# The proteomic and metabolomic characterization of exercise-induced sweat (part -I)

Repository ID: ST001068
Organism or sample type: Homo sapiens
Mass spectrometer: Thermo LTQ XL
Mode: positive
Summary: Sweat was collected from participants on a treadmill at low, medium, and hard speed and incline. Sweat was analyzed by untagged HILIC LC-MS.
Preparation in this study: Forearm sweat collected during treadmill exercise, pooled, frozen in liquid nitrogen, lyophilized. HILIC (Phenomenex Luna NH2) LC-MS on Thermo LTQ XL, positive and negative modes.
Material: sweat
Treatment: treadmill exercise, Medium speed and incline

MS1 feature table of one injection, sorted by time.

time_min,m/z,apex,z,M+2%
17.60,83.060,1.2e5,-,-
17.63,87.092,1.2e5,-,-
17.72,195.122,1.0e5,-,-
17.73,83.060,9.0e4,-,-
17.78,87.091,9.1e4,-,-
17.79,86.096,1.1e5,-,-
17.83,87.091,1.1e5,-,-
17.84,74.060,1.1e5,-,-
17.85,86.096,1.2e5,-,-
17.89,87.091,9.5e4,-,-
17.90,124.087,1.3e5,-,-
17.90,74.060,1.1e5,-,-
17.95,86.096,1.0e5,-,-
17.99,186.881,1.3e5,-,-
18.01,124.087,1.3e5,-,-
18.03,186.864,1.2e5,-,-
18.05,86.096,1.2e5,-,-
18.08,74.060,9.2e4,-,-
18.08,186.878,1.3e5,-,-
18.09,86.096,1.2e5,-,-
18.11,74.060,1.1e5,-,-
18.14,73.076,7.5e4,-,-
18.14,124.086,1.2e5,-,-
18.17,74.060,1.1e5,-,-
18.21,124.086,1.2e5,-,-
18.22,86.096,1.2e5,-,-
18.23,87.092,1.1e5,-,-
18.28,87.091,1.0e5,-,-
18.45,86.096,1.2e5,-,-
18.47,186.853,1.0e5,-,-
18.52,72.080,9.2e4,-,-
18.54,86.096,1.0e5,-,-
18.54,75.100,9.5e4,-,-
18.57,87.091,1.2e5,-,-
18.59,72.081,8.2e4,-,-
18.67,124.086,1.3e5,-,-
18.70,73.076,1.1e5,-,-
18.74,186.866,1.2e5,-,-
18.80,74.060,1.3e5,-,-
18.81,86.096,1.1e5,-,-
18.82,87.092,1.2e5,-,-
18.85,124.087,1.1e5,-,-
18.85,86.096,1.1e5,-,-
18.93,87.091,1.2e5,-,-
18.93,86.096,7.9e4,-,-
19.00,124.086,1.2e5,-,-
19.04,186.863,1.2e5,-,-
19.06,83.060,1.1e5,-,-
19.13,186.878,1.1e5,-,-
19.16,124.087,1.3e5,-,-
19.17,86.096,1.0e5,-,-
19.21,87.091,9.0e4,-,-
19.22,86.096,1.3e5,-,-
19.24,73.076,8.6e4,-,-
19.41,86.096,9.4e4,-,-
19.47,70.065,8.7e4,-,-
19.47,75.099,8.2e4,-,-
19.48,186.886,1.3e5,-,-
19.53,90.055,1.3e5,-,-
19.53,74.060,1.2e5,-,-
19.54,87.091,1.1e5,-,-
19.57,86.096,1.2e5,-,-
19.57,186.876,1.2e5,-,-
19.64,74.060,1.3e5,-,-
19.67,87.091,1.1e5,-,-
19.68,86.097,1.2e5,-,-
19.69,90.055,1.3e5,-,-
19.74,86.096,1.1e5,-,-
19.76,87.091,1.1e5,-,-
19.77,90.055,1.3e5,-,-
19.78,186.871,1.2e5,-,-
19.79,70.065,8.7e4,-,-
19.82,74.060,1.2e5,-,-
19.83,90.055,1.2e5,-,-
19.84,86.096,1.0e5,-,-
19.87,72.081,9.6e4,-,-
19.94,74.060,1.3e5,-,-
19.97,73.076,9.7e4,-,-
19.98,86.096,9.8e4,-,-
19.98,83.060,8.6e4,-,-
20.04,86.096,1.0e5,-,-
20.07,74.060,8.8e4,-,-
20.10,195.124,9.7e4,-,-
20.12,74.060,1.0e5,-,-
20.14,87.091,1.1e5,-,-
20.14,86.096,1.0e5,-,-
20.22,124.087,1.1e5,-,-
20.22,74.060,1.1e5,-,-
20.25,195.123,8.9e4,-,-
20.26,73.076,9.9e4,-,-
20.27,87.091,1.0e5,-,-
20.32,74.060,1.1e5,-,-
20.35,73.076,8.6e4,-,-
20.42,74.060,1.2e5,-,-
20.44,87.092,1.2e5,-,-
20.57,74.060,1.3e5,-,-
20.60,87.091,9.0e4,-,-
20.61,90.055,1.2e5,-,-
20.66,74.060,1.1e5,-,-
20.68,87.092,1.2e5,-,-
